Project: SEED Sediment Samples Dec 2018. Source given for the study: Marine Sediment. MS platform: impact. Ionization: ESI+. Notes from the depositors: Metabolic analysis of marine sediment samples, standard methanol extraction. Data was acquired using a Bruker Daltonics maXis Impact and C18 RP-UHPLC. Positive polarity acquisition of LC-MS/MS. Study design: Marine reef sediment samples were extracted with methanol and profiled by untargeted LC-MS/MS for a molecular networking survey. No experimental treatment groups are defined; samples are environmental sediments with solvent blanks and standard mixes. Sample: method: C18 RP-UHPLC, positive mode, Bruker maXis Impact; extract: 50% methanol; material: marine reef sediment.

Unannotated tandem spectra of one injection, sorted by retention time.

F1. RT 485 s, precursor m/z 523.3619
m/e, abundance
523.3610, 100
283.2629, 8

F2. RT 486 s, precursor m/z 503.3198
m/e, abundance
503.3191, 100
283.2629, 6
284.2746, 2
501.3657, 1

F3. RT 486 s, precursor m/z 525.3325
m/e, abundance
525.3316, 100
523.3605, 37
283.2595, 3

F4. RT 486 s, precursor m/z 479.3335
m/e, abundance
479.3334, 100
283.2625, 34
216.9180, 5

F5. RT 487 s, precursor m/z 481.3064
m/e, abundance
481.3046, 100
479.3370, 5
283.2608, 2
90.9779, 2
216.9211, 2
284.2653, 1

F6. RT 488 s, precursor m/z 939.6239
m/e, abundance
939.6222, 100
226.9550, 2
200.9512, 2
158.9648, 1
284.2670, 1
283.2645, 1
530.8730, 1
216.9292, 1
394.8772, 1
362.9257, 1

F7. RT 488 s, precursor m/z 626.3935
m/e, abundance
623.0316, 100
626.3936, 38
624.0355, 34
541.0077, 10
622.0276, 5
478.9940, 4
477.9860, 4
226.9534, 3
158.9634, 3
456.9898, 2
477.0017, 2
559.0190, 2
560.0182, 2
331.9544, 2

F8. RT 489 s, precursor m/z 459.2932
m/e, abundance
459.2902, 100
128.9518, 17
457.3534, 13
284.2690, 12

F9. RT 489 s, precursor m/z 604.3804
m/e, abundance
604.3783, 100
200.9531, 9
226.9507, 2

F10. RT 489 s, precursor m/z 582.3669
m/e, abundance
582.3663, 100
309.2811, 3
174.9516, 1
250.8781, 1
90.9779, 1

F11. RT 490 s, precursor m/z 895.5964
m/e, abundance
895.5970, 100
226.9505, 5
158.9640, 2
420.8965, 2
488.8857, 2
216.9419, 1
216.9219, 1
556.8692, 1

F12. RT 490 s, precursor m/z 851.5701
m/e, abundance
851.5704, 100
200.9515, 1
226.9535, 1
310.9271, 1

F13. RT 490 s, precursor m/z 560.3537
m/e, abundance
560.3536, 100
309.2809, 4
226.9493, 1
158.9644, 1
310.2847, 1

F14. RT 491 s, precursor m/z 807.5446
m/e, abundance
807.5440, 100
807.4304, 1

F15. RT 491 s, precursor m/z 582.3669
m/e, abundance
582.3666, 100
200.9496, 8
158.9642, 5

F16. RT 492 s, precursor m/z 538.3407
m/e, abundance
538.3405, 100
200.9523, 5
309.2765, 3
216.9205, 1
89.0608, 1
310.2862, 1
64.9773, 1

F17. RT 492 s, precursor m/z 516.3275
m/e, abundance
516.3267, 100
309.2780, 5
310.2827, 1
128.9537, 1
99.0447, 1

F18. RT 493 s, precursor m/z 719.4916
m/e, abundance
719.4921, 100

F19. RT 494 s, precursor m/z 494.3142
m/e, abundance
494.3142, 100
309.2801, 3
164.9220, 1
158.9636, 1

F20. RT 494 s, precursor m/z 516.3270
m/e, abundance
516.3273, 100
309.2766, 5

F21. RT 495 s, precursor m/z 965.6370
m/e, abundance
965.6382, 100
226.9492, 1
90.9767, 1
309.2857, 1
556.8809, 1
624.8738, 1
216.9215, 1

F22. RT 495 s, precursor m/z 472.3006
m/e, abundance
472.3016, 100
200.9534, 14
309.2828, 8
64.9787, 6

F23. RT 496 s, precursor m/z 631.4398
m/e, abundance
631.4385, 100
226.9520, 1

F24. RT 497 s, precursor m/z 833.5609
m/e, abundance
833.5597, 100

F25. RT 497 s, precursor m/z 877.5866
m/e, abundance
877.5861, 100
336.9258, 1
875.5471, 1
310.2840, 1

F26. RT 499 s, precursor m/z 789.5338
m/e, abundance
789.5339, 100

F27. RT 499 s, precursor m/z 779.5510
m/e, abundance
779.5498, 100
309.2794, 9
226.9510, 3
264.9231, 2
158.9635, 2
437.1873, 2
310.9253, 2
200.9533, 1

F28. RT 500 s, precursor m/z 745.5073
m/e, abundance
745.5074, 100
200.9522, 1

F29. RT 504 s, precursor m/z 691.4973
m/e, abundance
691.4979, 100
226.9530, 24
216.9250, 19
158.9640, 8
200.9517, 8
280.9043, 8
420.8866, 5
352.8922, 4

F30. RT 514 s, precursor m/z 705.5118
m/e, abundance
705.5135, 100
226.9505, 11
158.9638, 4
200.9512, 2
362.9252, 2
671.4133, 2
227.9591, 1

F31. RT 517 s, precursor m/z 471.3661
m/e, abundance
471.3662, 100
200.9533, 10

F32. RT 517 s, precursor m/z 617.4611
m/e, abundance
617.4595, 100
540.0061, 30
477.9901, 13
558.0186, 9
393.9705, 9
475.9904, 8
583.3749, 7
455.9853, 6
413.9738, 5
415.9754, 4
351.9576, 4
331.9544, 4
583.8717, 2
373.9661, 2
349.9672, 2
216.9230, 2
291.9389, 2
125.9930, 2

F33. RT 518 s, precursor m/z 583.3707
m/e, abundance
583.3732, 100
200.9509, 2
558.0100, 2
311.2932, 2

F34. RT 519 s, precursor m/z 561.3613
m/e, abundance
561.3599, 100
158.9644, 6
559.1370, 5
311.2939, 3
559.5155, 3
226.9481, 3
184.8875, 2

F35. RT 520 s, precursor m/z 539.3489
m/e, abundance
539.3481, 100
200.9520, 20
311.2932, 4
216.9229, 3
312.3047, 3
90.9771, 3
158.9626, 2
256.2661, 2
537.2551, 2

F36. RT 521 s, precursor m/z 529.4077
m/e, abundance
529.4069, 100
200.9506, 11
190.9231, 3
252.8790, 2

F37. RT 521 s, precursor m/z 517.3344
m/e, abundance
517.3337, 100
184.8883, 4
311.2948, 2
128.9498, 2
252.8732, 2
515.3514, 2

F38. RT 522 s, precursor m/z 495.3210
m/e, abundance
495.3222, 100
158.9628, 20
226.9519, 7
184.8894, 6
90.9779, 6
128.9518, 5
242.8490, 4

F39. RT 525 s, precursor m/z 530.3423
m/e, abundance
530.3419, 100
200.9520, 12
64.9776, 4
190.9208, 2
226.9503, 2
337.3112, 2
158.9643, 2
128.9557, 2

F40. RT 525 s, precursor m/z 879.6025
m/e, abundance
879.6023, 100
200.9498, 2
226.9517, 2
158.9639, 2
336.9290, 2
404.9178, 1
148.9575, 1
877.5964, 1

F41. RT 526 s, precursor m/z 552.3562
m/e, abundance
552.3583, 100
550.6297, 80
242.8478, 25
158.9636, 23
216.9228, 16
128.9546, 14

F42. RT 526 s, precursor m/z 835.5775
m/e, abundance
835.5754, 100
226.9523, 5
833.5634, 5
362.9286, 1
158.9631, 1
430.9128, 1
310.9405, 1
200.9505, 1

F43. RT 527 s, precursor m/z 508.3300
m/e, abundance
508.3287, 100

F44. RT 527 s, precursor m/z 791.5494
m/e, abundance
791.5502, 100
226.9537, 1
789.5403, 1
158.9622, 1
200.9519, 1

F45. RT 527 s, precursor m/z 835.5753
m/e, abundance
835.5748, 100
226.9503, 25
833.5588, 9
200.9536, 8
430.9109, 8
362.9266, 7
158.9646, 4
216.9214, 3
368.8889, 3
294.9482, 3

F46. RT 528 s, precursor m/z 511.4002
m/e, abundance
511.3968, 100
508.3254, 24
184.8886, 12
508.8311, 8
256.2595, 7
284.2744, 5
128.9538, 4

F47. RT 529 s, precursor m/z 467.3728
m/e, abundance
467.3710, 100
465.2365, 4
465.2910, 4

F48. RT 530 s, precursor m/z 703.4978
m/e, abundance
703.4969, 100
226.9521, 6
158.9644, 2
200.9532, 1
362.9208, 1
362.8533, 1
90.9778, 1
699.9745, 1
294.8671, 1
644.0085, 1
184.8877, 1
228.9566, 1
128.9527, 1

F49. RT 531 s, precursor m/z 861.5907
m/e, abundance
861.5912, 100
226.9505, 5
200.9520, 4
158.9635, 4
216.9206, 2
420.8825, 2
837.5214, 1
388.8481, 1
320.8544, 1
837.8243, 1

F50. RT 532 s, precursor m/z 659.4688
m/e, abundance
659.4696, 100
200.9514, 6
158.9664, 3
226.9532, 2
252.8749, 2
320.8690, 2
216.9225, 1

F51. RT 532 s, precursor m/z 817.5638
m/e, abundance
817.5643, 100
226.9508, 5
216.9231, 2
158.9630, 2
342.8804, 1
200.9522, 1
90.9760, 1
336.9274, 1
420.8810, 1

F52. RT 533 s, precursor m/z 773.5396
m/e, abundance
773.5385, 100
226.9517, 14
362.9284, 5
158.9641, 4
294.9392, 3
310.9323, 2
770.8137, 2

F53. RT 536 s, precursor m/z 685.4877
m/e, abundance
685.4854, 100
226.9518, 8
683.4324, 5
216.9231, 4
158.9656, 4
218.9215, 3
352.8933, 2
621.4170, 2
353.2899, 2
620.4106, 2

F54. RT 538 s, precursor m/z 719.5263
m/e, abundance
719.5284, 100
200.9514, 2
310.8354, 2
226.9537, 1
378.9165, 1
174.9558, 1
242.9399, 1
310.9273, 1
320.8610, 1
216.9261, 1
252.8759, 1
89.0594, 1
90.9770, 1

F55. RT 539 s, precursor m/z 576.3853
m/e, abundance
576.3843, 100
574.3718, 17
574.8719, 13
346.7877, 6
226.9512, 5

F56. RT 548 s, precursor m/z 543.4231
m/e, abundance
543.4243, 100
200.9523, 13
311.2925, 2
158.9645, 2
184.8911, 1
252.8750, 1
256.2597, 1
226.8785, 1
226.9509, 1
294.8635, 1
201.9559, 1
216.9251, 1
90.9759, 1
336.9261, 1
257.2583, 1
540.5316, 1

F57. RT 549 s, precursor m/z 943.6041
m/e, abundance
943.6076, 100
226.9507, 28
200.9522, 8
336.9253, 8
158.9636, 6
794.4784, 6
404.9171, 5
878.0666, 4
906.5869, 4
310.9257, 4
877.5762, 4
478.8492, 4
794.9913, 4
378.9211, 3

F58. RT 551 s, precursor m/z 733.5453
m/e, abundance
733.5431, 100
200.9521, 24
226.9516, 14
730.4766, 10
730.9865, 9
731.4922, 8
90.9775, 7
158.9653, 7
216.9237, 6
393.2913, 5
394.8808, 4
264.9286, 4

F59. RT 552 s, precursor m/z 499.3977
m/e, abundance
499.3966, 100
158.9629, 26
90.9769, 15
226.9523, 12
184.8891, 11
252.8741, 4

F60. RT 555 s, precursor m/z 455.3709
m/e, abundance
455.3714, 100
184.8874, 28
185.8889, 6

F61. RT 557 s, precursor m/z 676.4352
m/e, abundance
676.4383, 100
200.9523, 50
336.9279, 11
674.7496, 6
158.9633, 5
226.9506, 5
404.9143, 4
227.2039, 2
216.9215, 2
642.9417, 2

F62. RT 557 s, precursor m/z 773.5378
m/e, abundance
226.9507, 100
773.5416, 84
200.9527, 40
362.9238, 17
158.9648, 15
368.8860, 14
90.9786, 10
362.8565, 10
310.9247, 9
430.9137, 6
294.9372, 6
437.2035, 5
264.9235, 5

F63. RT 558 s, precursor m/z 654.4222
m/e, abundance
654.4234, 100
226.9510, 3
227.1996, 2
252.8740, 2
158.9631, 2
200.9545, 1
228.2039, 1
310.8403, 1
184.8920, 1
352.8900, 1
174.9516, 1

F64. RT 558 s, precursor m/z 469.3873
m/e, abundance
469.3870, 100
200.9505, 10
184.8898, 6
128.9530, 5

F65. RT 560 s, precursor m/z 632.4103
m/e, abundance
632.4097, 100
226.9530, 6
158.9645, 3
227.2043, 2
294.8662, 2
200.9518, 2
630.7308, 2
612.3977, 1
90.9770, 1
612.0560, 1
226.8765, 1
184.8926, 1
242.8436, 1
362.9241, 1

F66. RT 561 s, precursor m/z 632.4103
m/e, abundance
632.4107, 100
226.9518, 35
158.9639, 15
90.9757, 9
226.8768, 4
294.8634, 3
200.9528, 3
227.2056, 3
184.8874, 3
362.8509, 3
362.9231, 2
128.9549, 2
630.7344, 2
613.3721, 2

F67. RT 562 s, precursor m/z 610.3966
m/e, abundance
610.3973, 100
200.9516, 11
227.2010, 2
336.9266, 2
226.9505, 1
90.9782, 1

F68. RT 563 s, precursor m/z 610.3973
m/e, abundance
610.3981, 100
200.9518, 34
336.9272, 5
227.2016, 5
90.9780, 2
158.9650, 2
216.9233, 2
226.9502, 1
64.9789, 1
184.8855, 1
228.2008, 1

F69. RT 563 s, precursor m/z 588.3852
m/e, abundance
588.3846, 100
227.2001, 1
252.8721, 1
568.3605, 1
226.9523, 1

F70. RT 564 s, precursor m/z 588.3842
m/e, abundance
588.3846, 100
227.2018, 2
200.9524, 1
252.8804, 1
226.9497, 1
184.8883, 1

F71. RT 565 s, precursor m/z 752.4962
m/e, abundance
752.4966, 100
226.9519, 14
603.8736, 14
603.3691, 12
216.9235, 7
158.9655, 7
200.9527, 4
604.3833, 3
410.8572, 2
284.9088, 2
352.8920, 2
420.8822, 2
342.8711, 2
750.5334, 2
294.9378, 2
352.8070, 2

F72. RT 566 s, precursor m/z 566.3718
m/e, abundance
566.3707, 100
226.9524, 3
158.9641, 2
227.1998, 1
90.9769, 1

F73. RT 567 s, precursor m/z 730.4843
m/e, abundance
730.4811, 100
581.3578, 22
581.8545, 16
252.8762, 11
320.8621, 8
226.9535, 8
200.9519, 6
336.9241, 5
158.9630, 4
388.8526, 4
326.9013, 4
310.9293, 3
524.8258, 2
394.8740, 2
414.7769, 2
582.3621, 2
462.8106, 2

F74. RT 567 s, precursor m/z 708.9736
m/e, abundance
708.9709, 100
707.1703, 27
559.3461, 25
559.8483, 13
200.9533, 13
560.3444, 5
158.9652, 4
707.4530, 4
336.9213, 3
560.8481, 2
226.9511, 2
310.9330, 2
174.9565, 2
90.9759, 2
706.4818, 1
370.9033, 1
216.9210, 1
